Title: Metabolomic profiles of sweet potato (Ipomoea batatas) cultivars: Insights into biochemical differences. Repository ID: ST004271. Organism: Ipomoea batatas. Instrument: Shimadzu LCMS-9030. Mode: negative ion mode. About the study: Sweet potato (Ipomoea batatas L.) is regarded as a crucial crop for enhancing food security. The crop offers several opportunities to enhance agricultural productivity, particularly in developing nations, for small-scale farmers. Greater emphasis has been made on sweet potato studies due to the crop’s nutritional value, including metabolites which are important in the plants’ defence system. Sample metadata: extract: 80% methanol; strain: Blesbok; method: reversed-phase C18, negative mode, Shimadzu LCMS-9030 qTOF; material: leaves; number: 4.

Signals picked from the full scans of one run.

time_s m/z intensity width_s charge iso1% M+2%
251 835.343 4.9e3 5 1 51 -
251 723.504 9.2e4 4 - - -
251 725.510 1.0e4 5 1 21 -
251 557.192 4.2e3 5 1 28 -
252 740.494 4.7e3 5 - - -
252 713.476 4.0e4 5 1 44 42
252 465.178 1.0e4 5 1 30 17
252 509.167 1.9e4 5 1 28 -
252 577.266 5.0e3 11 - - -
252 423.167 3.6e3 6 1 26 -
253 505.266 2.0e4 11 1 28 7
254 663.267 1.9e4 6 1 37 -
254 665.282 6.0e3 9 1 34 23
254 619.278 9.3e3 5 1 33 -
254 311.117 6.7e3 4 1 16 -
255 436.144 6.0e3 6 - - -
255 745.274 3.5e3 7 1 43 22
256 559.184 4.2e3 5 1 36 -
256 573.163 1.7e4 4 1 33 11
256 379.013 6.4e4 5 1 19 10
256 619.241 7.6e3 6 1 34 -
256 805.332 3.6e3 5 - - -
256 575.252 4.0e3 10 1 54 -
257 529.173 6.4e3 5 1 30 -
257 493.210 6.2e3 8 - - -
258 753.246 2.7e4 5 1 43 17
258 463.255 7.5e3 14 - - -
259 949.673 3.5e4 5 1 59 20
259 535.220 1.8e4 6 - - -
259 349.050 1.0e4 5 1 17 8
259 409.024 3.9e3 6 1 20 -
259 939.644 2.7e4 5 - - -
259 579.210 1.6e4 11 1 34 -
259 941.644 1.3e4 5 1 45 16
259 439.152 4.9e3 4 1 24 -
260 536.223 5.9e3 6 - - -
260 940.648 1.5e4 5 - - -
260 375.203 4.5e3 5 1 28 -
261 490.281 3.5e3 5 1 40 -
261 674.293 8.6e3 5 - - -
262 673.290 2.1e4 5 - - -
262 715.300 1.3e4 5 1 45 -
262 724.239 4.4e3 6 1 50 19
262 493.225 1.3e4 6 1 22 -
262 399.179 4.9e3 6 - - -
262 759.290 2.4e4 5 1 45 -
263 434.219 5.7e4 5 1 27 6
263 723.236 1.1e4 5 - - -
263 663.303 3.8e3 5 1 58 -
263 445.245 6.5e3 11 - - -
263 456.201 4.6e3 5 1 32 -
263 621.293 4.0e3 8 - - -
264 665.283 1.3e4 7 1 39 13
264 369.169 8.4e3 6 - - -
264 395.139 5.8e3 6 1 22 -
265 414.160 2.5e4 6 - - -
266 549.236 6.4e3 5 1 33 -
266 415.163 6.4e3 6 - - -
266 579.282 3.6e3 12 - - -
267 488.259 5.3e3 12 - - -
267 475.219 4.5e3 5 - - -
267 643.279 1.1e4 5 - - -
267 436.143 4.8e3 6 1 40 -
268 729.279 9.3e3 5 - - -
268 487.256 1.9e4 12 - - -
268 492.297 1.9e4 5 1 33 -
268 685.289 6.7e3 5 - - -
268 644.282 4.3e3 5 - - -
268 730.282 4.4e3 5 - - -
270 713.362 6.0e3 6 - - -
270 390.193 4.8e3 5 1 26 -
270 403.198 3.0e4 6 - - -
271 404.201 6.2e3 6 - - -
272 361.187 9.4e3 7 1 21 13
272 485.240 5.6e3 7 1 30 -
273 327.218 1.2e4 6 - - -
273 295.122 7.5e3 5 1 18 -
273 414.193 8.3e3 6 - - -
275 225.072 4.8e3 6 - - -
276 561.272 6.0e3 7 1 39 16
277 647.272 1.8e4 9 1 37 -
278 603.280 5.5e3 20 - - -
278 713.362 1.3e4 6 1 35 -
278 635.236 9.6e3 5 1 34 13
279 281.137 3.8e3 5 1 19 -
279 213.150 6.1e4 5 1 14 2
282 757.388 6.4e3 5 1 38 -
282 645.257 3.9e3 12 1 41 -
282 549.235 4.6e3 5 - - -
282 721.220 4.6e3 6 1 46 -
283 563.215 9.2e4 7 1 33 8
283 519.225 4.5e4 7 1 33 -
283 585.196 5.4e3 7 1 40 -
283 587.211 3.7e3 8 - - -
285 479.209 4.9e3 9 1 24 17
285 727.264 6.8e3 5 1 47 17
285 537.263 3.6e3 4 1 36 -
285 683.274 4.2e3 5 1 43 -
286 207.139 6.1e3 5 - - -
286 641.263 6.7e3 5 1 42 26
